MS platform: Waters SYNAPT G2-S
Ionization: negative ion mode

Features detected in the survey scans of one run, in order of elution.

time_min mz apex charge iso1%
6.95 161.925 1.6e2 - -
6.95 180.923 1.4e2 - -
6.95 320.887 1.4e2 - -
6.95 166.865 1.2e2 - -
6.95 434.868 1.0e2 - -
6.95 328.857 8.7e1 - -
6.95 182.909 6.5e1 - -
6.97 136.933 1.6e2 - -
6.97 187.881 1.3e2 - -
6.97 322.849 1.0e2 - -
6.99 244.883 2.5e2 - -
6.99 248.910 1.5e2 - -
6.99 459.827 1.5e2 - -
6.99 134.894 1.3e2 - -
6.99 202.981 1.2e2 - -
7.00 117.928 2.1e2 - -
7.00 372.901 2.0e2 - -
7.00 134.007 1.5e2 - -
7.02 244.878 2.1e2 - -
7.02 232.923 2.0e2 - -
7.02 397.861 1.7e2 - -
7.02 261.850 1.5e2 - -
7.02 247.855 8.2e1 - -
7.02 324.864 7.1e1 - -
7.04 211.908 1.6e2 - -
7.04 247.893 1.3e2 - -
7.04 240.907 1.2e2 - -
7.04 212.984 1.0e2 - -
7.04 176.960 8.7e1 - -
7.06 378.916 2.0e2 - -
7.06 294.884 1.9e2 - -
7.06 235.924 1.7e2 - -
7.06 245.896 1.3e2 - -
7.06 265.826 1.1e2 - -
7.07 104.955 9.1e1 - -
7.09 149.023 2.0e2 - -
7.09 163.940 6.7e1 - -
7.12 248.959 1.8e2 - -
7.12 225.868 1.3e2 - -
7.12 475.835 1.2e2 - -
7.12 146.938 1.1e2 - -
7.14 322.842 1.9e2 - -
7.14 244.886 1.4e2 - -
7.14 155.950 1.4e2 - -
7.14 246.885 1.2e2 - -
7.15 178.949 1.6e2 - -
7.15 385.869 1.1e2 - -
7.15 186.030 1.1e2 - -
7.15 148.899 1.0e2 - -
7.15 131.896 8.0e1 - -
7.17 122.033 2.0e2 - -
7.17 260.871 1.5e2 - -
7.17 391.840 1.1e2 - -
7.19 229.874 1.8e2 - -
7.19 372.899 1.8e2 - -
7.19 427.856 1.4e2 - -
7.19 156.955 9.9e1 - -
7.19 159.893 9.4e1 - -
7.19 173.871 8.7e1 - -
7.20 332.206 2.7e2 - -
7.20 178.977 1.7e2 - -
7.20 136.933 1.5e2 - -
7.20 182.955 9.9e1 - -
7.20 203.904 7.6e1 - -
7.20 390.890 6.7e1 - -
7.22 376.230 2.3e2 - -
7.24 245.894 2.0e2 - -
7.24 146.938 1.8e2 - -
7.24 292.919 1.5e2 - -
7.24 378.855 1.3e2 - -
7.26 265.827 1.6e2 - -
7.26 452.860 1.4e2 - -
7.26 305.915 1.2e2 - -
7.26 177.903 1.2e2 - -
7.26 342.942 1.2e2 - -
7.26 297.899 6.4e1 - -
7.26 160.976 5.8e1 - -
7.27 244.884 2.2e2 - -
7.27 278.913 1.5e2 - -
7.29 172.976 1.4e2 - -
7.29 166.910 1.1e2 - -
7.29 274.886 9.2e1 - -
7.31 317.882 2.7e2 - -
7.31 149.024 1.9e2 - -
7.32 111.082 2.0e2 - -
7.32 206.972 1.7e2 - -
7.32 308.889 1.4e2 - -
7.32 446.842 9.9e1 - -
7.34 365.885 1.4e2 - -
7.34 295.860 1.2e2 - -
7.34 176.900 9.6e1 - -
7.34 339.918 6.2e1 - -
7.36 215.001 7.8e1 - -
7.38 296.614 1.9e2 2 52
7.38 244.888 1.5e2 - -
7.38 459.829 1.5e2 - -
7.38 154.947 1.4e2 - -
7.38 230.996 8.4e1 - -
7.39 322.905 2.4e2 - -
7.39 245.873 1.5e2 - -
7.41 310.871 2.2e2 - -
7.41 349.851 1.3e2 - -
7.41 570.844 1.2e2 - -
7.43 176.960 1.8e2 - -
7.43 230.954 1.7e2 - -
7.46 329.871 1.3e2 - -
7.46 212.983 1.0e2 - -
7.46 225.869 9.4e1 - -
7.46 368.892 9.2e1 - -
7.47 321.855 2.2e2 - -
7.47 248.960 2.0e2 - -
7.47 168.988 1.9e2 - -
7.47 148.956 1.5e2 - -
7.47 224.938 1.3e2 - -
7.47 340.864 1.2e2 - -
7.47 136.894 8.6e1 - -
7.49 261.848 1.7e2 - -
7.49 263.840 1.5e2 - -
7.49 219.844 1.4e2 - -
7.49 191.019 1.1e2 - -
7.49 228.975 9.1e1 - -
7.51 227.882 2.0e2 - -
7.51 207.931 1.2e2 - -
7.51 218.866 1.1e2 - -
7.52 294.891 1.6e2 - -
7.52 219.846 1.4e2 - -
7.52 235.923 1.4e2 - -
7.52 178.947 1.1e2 - -
7.52 330.836 8.3e1 - -
7.54 384.872 1.3e2 - -
7.54 330.192 1.3e2 - -
7.54 136.983 1.2e2 - -
7.54 355.031 1.2e2 - -
7.56 359.869 1.6e2 - -
7.56 241.883 1.5e2 - -
7.56 247.891 1.4e2 - -
7.56 102.956 1.1e2 - -
7.56 152.924 8.5e1 - -
7.56 385.870 8.2e1 - -
7.58 265.827 1.5e2 - -
7.58 274.882 8.9e1 - -
7.58 428.886 8.0e1 - -
7.59 226.966 1.5e2 - -
7.59 148.899 1.0e2 - -
7.61 260.873 1.8e2 - -
7.61 232.913 1.8e2 - -
7.61 207.929 9.4e1 - -
7.61 156.892 8.6e1 - -
7.63 356.831 1.5e2 - -
7.63 259.994 1.4e2 - -
7.63 305.914 1.1e2 - -
7.64 291.179 2.6e2 - -
7.64 166.924 2.3e2 - -
7.64 101.941 2.3e2 - -
7.64 244.887 2.1e2 - -
7.64 411.978 1.5e2 - -
7.64 229.873 1.2e2 - -
7.64 300.900 9.1e1 - -
7.66 209.078 1.7e2 - -
7.66 340.864 1.0e2 - -
7.68 187.096 2.2e2 - -
7.68 268.867 1.9e2 - -
7.68 122.033 1.3e2 - -
7.68 172.976 1.0e2 - -
7.68 245.880 7.5e1 - -
7.70 120.936 1.6e2 - -
7.70 187.882 1.5e2 - -
7.70 278.913 1.4e2 - -
7.70 391.837 1.4e2 - -
7.70 178.948 1.3e2 - -
7.70 248.958 1.3e2 - -
7.71 208.961 2.7e2 - -
7.71 261.844 2.4e2 - -
7.71 355.032 2.3e2 - -
7.71 210.946 2.2e2 - -
7.71 184.875 2.1e2 - -
7.71 167.918 1.9e2 - -
7.71 178.977 1.5e2 - -
7.71 164.934 1.2e2 - -
7.73 118.966 2.7e2 - -
7.73 177.903 2.0e2 - -
8.15 623.550 2.3e2 - -
8.23 870.625 2.3e2 - -
8.27 184.949 2.3e2 - -
8.27 323.852 2.2e2 - -
8.28 118.966 1.6e2 - -
8.30 232.925 1.3e2 - -
8.34 152.917 2.0e2 - -
8.34 101.942 1.6e2 - -
8.37 185.883 2.0e2 - -
8.37 439.334 1.4e2 - -
8.39 359.170 2.3e2 - -
8.39 310.930 2.1e2 - -
8.40 211.132 1.8e2 - -
8.42 139.113 2.0e2 - -
8.44 295.607 2.6e2 - -
8.44 339.865 2.6e2 - -
8.44 167.917 2.1e2 - -
8.47 439.120 1.8e2 - -
8.48 248.961 1.7e2 - -
